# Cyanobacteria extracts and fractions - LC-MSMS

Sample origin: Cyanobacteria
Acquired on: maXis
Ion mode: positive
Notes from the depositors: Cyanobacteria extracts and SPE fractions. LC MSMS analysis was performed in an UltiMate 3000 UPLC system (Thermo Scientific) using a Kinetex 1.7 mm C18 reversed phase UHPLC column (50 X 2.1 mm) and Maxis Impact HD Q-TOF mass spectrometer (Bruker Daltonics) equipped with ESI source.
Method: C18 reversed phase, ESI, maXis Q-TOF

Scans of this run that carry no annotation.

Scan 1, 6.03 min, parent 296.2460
296.2466 = 0.52, 254.2699 = 0.15, 223.1538 = 0.14, 214.8999 = 0.07, 184.1140 = 0.06, 181.1401 = 0.09, 179.1598 = 0.06, 161.1082 = 0.08, 158.9068 = 0.06, 148.9912 = 0.10, 145.0796 = 0.08, 143.0665 = 0.11, 142.0631 = 1.00, 135.9851 = 0.05, 117.9738 = 0.10, 97.0396 = 0.09, 93.0403 = 0.05, 85.9933 = 0.09, 84.9303 = 0.06, 81.0399 = 0.07, 79.0224 = 0.06

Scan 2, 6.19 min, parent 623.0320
623.0318 = 1.00, 558.0154 = 0.25, 541.0081 = 0.09, 540.0034 = 0.82, 478.9874 = 0.04, 477.9854 = 0.29, 475.9894 = 0.19, 457.9799 = 0.05, 455.9820 = 0.17, 415.9662 = 0.10, 413.9716 = 0.12, 393.9636 = 0.20, 373.9556 = 0.04, 353.9474 = 0.04, 351.9523 = 0.07, 331.9438 = 0.10, 329.9485 = 0.04, 291.9265 = 0.04, 290.9161 = 0.03, 289.9310 = 0.05, 269.9241 = 0.04

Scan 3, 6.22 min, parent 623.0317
623.0317 = 1.00, 558.0146 = 0.30, 541.0045 = 0.10, 540.0038 = 0.87, 477.9854 = 0.30, 475.9892 = 0.17, 457.9795 = 0.05, 455.9827 = 0.16, 415.9652 = 0.11, 413.9687 = 0.12, 393.9629 = 0.16, 351.9500 = 0.06, 331.9449 = 0.09, 289.9317 = 0.06, 269.9234 = 0.04

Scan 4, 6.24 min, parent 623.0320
623.0315 = 1.00, 558.0154 = 0.28, 541.0067 = 0.10, 540.0041 = 0.93, 478.9868 = 0.04, 477.9857 = 0.33, 475.9899 = 0.20, 457.9766 = 0.07, 455.9819 = 0.18, 415.9652 = 0.11, 413.9699 = 0.12, 393.9632 = 0.19, 373.9573 = 0.05, 351.9503 = 0.08, 331.9442 = 0.10, 291.9261 = 0.04, 290.9147 = 0.04, 289.9307 = 0.06, 287.9355 = 0.04, 269.9231 = 0.04

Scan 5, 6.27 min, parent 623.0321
623.0317 = 1.00, 558.0153 = 0.31, 541.0061 = 0.10, 540.0046 = 0.91, 478.9832 = 0.04, 477.9854 = 0.35, 475.9907 = 0.22, 457.9796 = 0.07, 455.9827 = 0.17, 415.9655 = 0.10, 413.9711 = 0.11, 393.9626 = 0.22, 373.9561 = 0.05, 353.9471 = 0.05, 351.9510 = 0.08, 331.9444 = 0.10, 291.9265 = 0.04, 290.9162 = 0.04, 289.9302 = 0.05, 287.9351 = 0.04, 269.9224 = 0.04

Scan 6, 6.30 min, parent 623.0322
623.0320 = 1.00, 558.0154 = 0.25, 541.0052 = 0.08, 540.0043 = 0.81, 478.9883 = 0.04, 477.9842 = 0.30, 475.9903 = 0.19, 457.9779 = 0.05, 455.9826 = 0.15, 415.9676 = 0.12, 413.9712 = 0.11, 393.9639 = 0.14, 373.9565 = 0.04, 351.9510 = 0.06, 331.9428 = 0.09, 290.9156 = 0.04, 289.9303 = 0.05

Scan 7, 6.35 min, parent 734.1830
734.1800 = 0.51, 701.1987 = 0.15, 700.2022 = 0.50, 699.2098 = 0.39, 698.2055 = 1.00, 654.2249 = 0.05, 653.2089 = 0.05, 652.2158 = 0.16, 408.9564 = 0.04, 158.9457 = 0.04

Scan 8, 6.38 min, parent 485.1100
485.1090 = 1.00, 465.1595 = 0.02, 344.9340 = 0.02, 272.9283 = 0.02, 255.1565 = 0.02, 142.0636 = 0.03, 90.9520 = 0.02, 86.0665 = 0.02

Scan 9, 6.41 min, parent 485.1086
485.1078 = 1.00, 302.0501 = 0.01, 301.0525 = 0.01, 300.0563 = 0.01, 227.0224 = 0.01, 225.0345 = 0.01, 209.0099 = 0.01

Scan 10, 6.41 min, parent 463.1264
356.0624 = 0.05, 355.0607 = 0.12, 301.0483 = 0.15, 300.0502 = 0.34, 299.0501 = 1.00, 297.0703 = 0.06, 284.9971 = 0.13, 284.0206 = 0.03, 283.0254 = 0.08, 282.0392 = 0.12, 281.0383 = 0.35, 266.9860 = 0.06, 265.0067 = 0.03, 227.0229 = 0.11, 226.0276 = 0.18, 225.0269 = 0.89, 224.0477 = 0.15, 223.0471 = 0.61, 208.0154 = 0.03, 207.0150 = 0.20, 167.0350 = 0.07, 149.0230 = 0.08

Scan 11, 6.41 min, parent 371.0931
356.0574 = 0.04, 355.0596 = 0.09, 308.0102 = 0.04, 303.0075 = 0.11, 301.0519 = 0.04, 300.0577 = 0.10, 299.0508 = 0.38, 286.9944 = 0.19, 285.9961 = 0.19, 284.9983 = 1.00, 283.0135 = 0.13, 282.0414 = 0.05, 281.0388 = 0.14, 270.9710 = 0.05, 269.9630 = 0.05, 268.9659 = 0.38, 267.9855 = 0.13, 266.9861 = 0.58, 265.0132 = 0.06, 251.0277 = 0.04, 250.9533 = 0.04, 225.0278 = 0.07, 207.0162 = 0.04, 167.0346 = 0.06, 151.0018 = 0.11, 149.0225 = 0.09, 91.0281 = 0.14, 73.0151 = 0.28

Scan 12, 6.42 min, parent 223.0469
214.9688 = 0.05, 210.9920 = 0.07, 209.9939 = 0.20, 208.9942 = 1.00, 208.0148 = 0.15, 207.0152 = 0.82, 196.9572 = 0.03, 192.9840 = 0.05, 191.9819 = 0.11, 190.9830 = 0.65, 151.0008 = 0.06, 132.9890 = 0.05
